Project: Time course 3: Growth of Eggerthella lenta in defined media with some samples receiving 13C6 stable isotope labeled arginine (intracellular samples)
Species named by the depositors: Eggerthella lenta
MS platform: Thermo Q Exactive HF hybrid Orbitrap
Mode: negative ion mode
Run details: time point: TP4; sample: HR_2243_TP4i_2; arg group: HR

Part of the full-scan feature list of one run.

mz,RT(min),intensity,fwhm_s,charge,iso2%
212.885,6.42,5.9e4,21,-,-
174.956,6.42,2.6e4,73,-,-
378.811,6.42,2.4e4,43,-,-
145.992,6.43,2.9e4,4,-,-
104.954,6.43,1.9e4,20,-,-
273.891,6.43,1.9e4,16,-,-
146.995,6.45,2.8e4,4,-,-
129.976,6.46,9.0e4,83,-,-
186.898,6.46,3.2e4,21,-,-
92.920,6.46,2.7e4,60,-,-
208.935,6.46,1.8e4,26,-,-
89.025,6.47,1.4e5,6,-,-
408.823,6.47,5.2e4,56,-,-
326.904,6.47,4.2e4,44,-,-
394.891,6.47,1.6e4,28,-,-
164.957,6.48,1.7e4,4,-,-
180.973,6.49,1.8e4,22,-,-
91.008,6.49,1.6e4,11,-,-
138.907,6.51,3.2e4,89,-,-
330.807,6.51,2.8e4,82,-,-
289.886,6.51,1.4e4,21,-,-
187.813,6.52,4.2e4,19,-,-
189.809,6.52,2.6e4,20,-,-
138.860,6.53,5.2e4,24,-,-
146.046,6.53,2.3e4,4,-,-
331.933,6.53,2.2e4,22,-,-
441.147,6.53,2.0e4,4,-,-
335.891,6.55,8.1e4,44,-,-
168.887,6.55,8.1e4,21,-,-
376.813,6.55,5.1e4,88,-,-
94.981,6.55,3.1e4,3,-,-
323.901,6.55,1.8e4,7,-,-
223.909,6.55,1.6e4,6,-,-
143.865,6.56,2.2e5,21,-,-
172.868,6.56,2.0e5,43,-,-
126.881,6.56,1.8e5,36,-,-
128.878,6.56,1.2e5,24,-,-
321.904,6.56,3.2e4,22,-,-
327.859,6.56,3.1e4,3,-,-
238.858,6.56,2.9e4,22,-,-
359.878,6.56,2.5e4,3,-,-
267.848,6.57,2.2e5,5,-,-
317.830,6.57,1.9e5,9,-,-
148.044,6.57,5.2e4,89,-,-
164.875,6.57,4.3e4,6,-,-
319.828,6.57,3.5e4,4,-,-
275.880,6.57,3.5e4,11,-,-
169.834,6.57,2.8e4,3,-,-
279.857,6.57,1.8e4,8,-,-
118.051,6.58,2.0e5,37,-,-
116.072,6.58,1.3e5,34,-,-
119.947,6.58,1.1e5,42,-,-
184.007,6.58,3.2e4,6,-,-
164.798,6.58,2.6e4,2,-,-
126.031,6.58,2.5e4,4,-,-
130.051,6.59,1.9e5,20,-,-
111.020,6.59,1.4e5,42,-,-
96.922,6.59,6.3e4,9,-,-
222.842,6.59,4.6e4,6,-,-
263.890,6.60,1.7e5,6,-,-
132.946,6.60,1.4e5,7,-,-
198.594,6.60,5.9e4,6,-,-
195.041,6.60,4.9e4,7,-,-
259.895,6.60,4.6e4,4,-,-
225.898,6.60,3.5e4,4,-,-
186.865,6.60,3.4e4,19,-,-
184.877,6.61,5.6e4,6,-,-
64.955,6.61,5.0e4,6,-,-
220.845,6.61,4.8e4,6,-,-
357.881,6.61,3.3e4,5,-,-
220.853,6.62,9.8e4,6,-,-
140.976,6.62,8.5e4,3,-,-
165.837,6.62,7.1e4,7,-,-
166.866,6.62,4.6e4,4,-,-
64.956,6.62,4.5e4,4,-,-
234.851,6.63,1.8e5,4,-,-
283.817,6.63,1.7e5,6,-,-
301.863,6.63,1.7e5,6,-,-
82.972,6.63,1.6e5,4,-,-
63.956,6.63,1.4e5,5,-,-
64.455,6.63,1.3e5,5,-,-
63.957,6.63,9.9e4,5,-,-
162.800,6.63,9.8e4,4,-,-
64.456,6.63,9.3e4,5,-,-
178.834,6.63,8.5e4,7,-,-
223.840,6.63,8.3e4,6,-,-
191.817,6.63,6.5e4,4,-,-
75.009,6.63,6.3e4,7,-,-
287.811,6.63,6.3e4,7,-,-
197.026,6.63,5.6e4,7,-,-
196.586,6.63,5.4e4,8,-,-
129.019,6.63,5.4e4,11,-,-
102.020,6.64,1.9e5,45,-,-
285.814,6.64,1.8e5,7,-,-
177.837,6.64,1.2e5,5,-,-
158.863,6.64,1.0e5,3,-,-
70.946,6.64,7.4e4,5,-,-
119.035,6.64,7.1e4,5,-,-
201.749,6.64,7.1e4,6,-,-
222.850,6.64,5.8e4,7,-,-
99.009,6.64,5.1e4,17,-,-
217.850,6.64,5.0e4,8,-,-
265.887,6.64,4.7e4,7,-,-
78.959,6.64,2.9e4,9,-,-
170.848,6.65,1.5e5,6,-,-
72.943,6.65,7.6e4,6,-,-
201.854,6.65,6.2e4,8,-,-
205.893,6.65,5.9e4,6,-,-
172.098,6.66,3.3e4,9,-,-
121.905,6.68,1.6e5,8,-,-
89.024,6.69,2.2e5,14,-,-
181.838,6.69,2.0e5,9,-,-
166.836,6.69,2.0e5,5,-,-
211.831,6.69,2.0e5,6,-,-
179.840,6.69,1.9e5,9,-,-
165.844,6.69,1.5e5,6,-,-
159.845,6.69,1.1e5,3,-,-
221.903,6.69,1.0e5,10,-,-
168.832,6.69,9.1e4,7,-,-
183.835,6.69,7.8e4,12,-,-
90.987,6.69,6.4e4,8,-,-
154.928,6.69,6.1e4,3,-,-
150.887,6.69,5.3e4,4,-,-
123.878,6.69,5.0e4,6,-,-
177.845,6.69,4.3e4,12,-,-
148.044,6.69,3.4e4,21,-,-
88.040,6.69,3.0e4,6,-,-
210.834,6.69,2.5e4,5,-,-
388.685,6.71,4.9e4,4,-,-
223.900,6.71,4.0e4,6,-,-
201.856,6.71,3.5e4,4,-,-
199.859,6.73,2.1e5,7,-,-
443.679,6.73,1.7e5,4,-,-
417.644,6.73,1.5e5,4,-,-
440.661,6.73,1.5e5,4,-,-
208.837,6.73,1.1e5,5,-,-
467.716,6.73,1.0e5,4,-,-
206.840,6.73,9.5e4,6,-,-
217.854,6.73,8.5e4,5,-,-
437.688,6.73,7.9e4,4,-,-
442.658,6.73,7.7e4,4,-,-
471.709,6.73,7.2e4,3,-,-
161.914,6.73,6.3e4,4,-,-
129.867,6.73,6.2e4,6,-,-
445.675,6.73,5.3e4,3,-,-
205.895,6.73,4.9e4,6,-,-
436.667,6.73,4.3e4,2,-,-
134.898,6.73,3.6e4,4,-,-
432.583,6.73,3.1e4,3,-,-
117.043,6.73,2.6e4,9,-,-
167.841,6.73,2.1e4,4,-,-
438.664,6.74,1.0e5,4,-,-
416.608,6.74,4.9e4,3,-,-
207.893,6.74,4.9e4,6,-,-
117.039,6.74,4.0e4,21,-,-
274.765,6.74,3.9e4,4,-,-
183.871,6.74,3.5e4,4,-,-
153.904,6.74,2.7e4,4,-,-
220.845,6.74,2.6e4,3,-,-
159.855,6.74,2.5e4,6,-,-
184.868,6.74,1.9e5,9,-,-
114.934,6.74,1.1e5,7,-,-
170.871,6.74,9.4e4,4,-,-
138.881,6.74,8.4e4,7,-,-
118.927,6.74,6.6e4,4,-,-
253.794,6.74,5.4e4,4,-,-
301.728,6.74,5.0e4,3,-,-
186.866,6.74,4.8e4,6,-,-
465.719,6.74,4.3e4,4,-,-
166.895,6.74,4.3e4,4,-,-
213.874,6.74,4.1e4,7,-,-
189.870,6.74,3.0e4,4,-,-
214.860,6.74,2.8e4,3,-,-
315.834,6.75,1.8e5,3,-,-
279.767,6.75,1.7e5,4,-,-
277.770,6.75,1.6e5,4,-,-
113.926,6.75,1.3e5,3,-,-
469.713,6.75,1.2e5,4,-,-
169.834,6.75,9.5e4,3,-,-
241.794,6.75,8.1e4,2,-,-
167.837,6.75,7.6e4,3,-,-
172.868,6.75,6.0e4,6,-,-
234.820,6.75,5.8e4,3,-,-
171.832,6.75,5.7e4,3,-,-
140.879,6.75,5.5e4,9,-,-
243.791,6.75,5.4e4,2,-,-
219.863,6.75,5.3e4,8,-,-
255.750,6.75,5.2e4,3,-,-
199.852,6.75,4.8e4,7,-,-
257.897,6.75,4.6e4,3,-,-
126.881,6.75,4.6e4,6,-,-
187.861,6.75,4.4e4,6,-,-
269.845,6.75,4.3e4,3,-,-
114.056,6.75,1.9e4,9,-,-
267.848,6.76,2.1e5,3,-,-
317.830,6.76,1.2e5,2,-,-
200.859,6.76,8.4e4,4,-,-
244.850,6.76,4.8e4,3,-,-
223.839,6.76,4.6e4,2,-,-
316.833,6.76,2.7e4,4,-,-
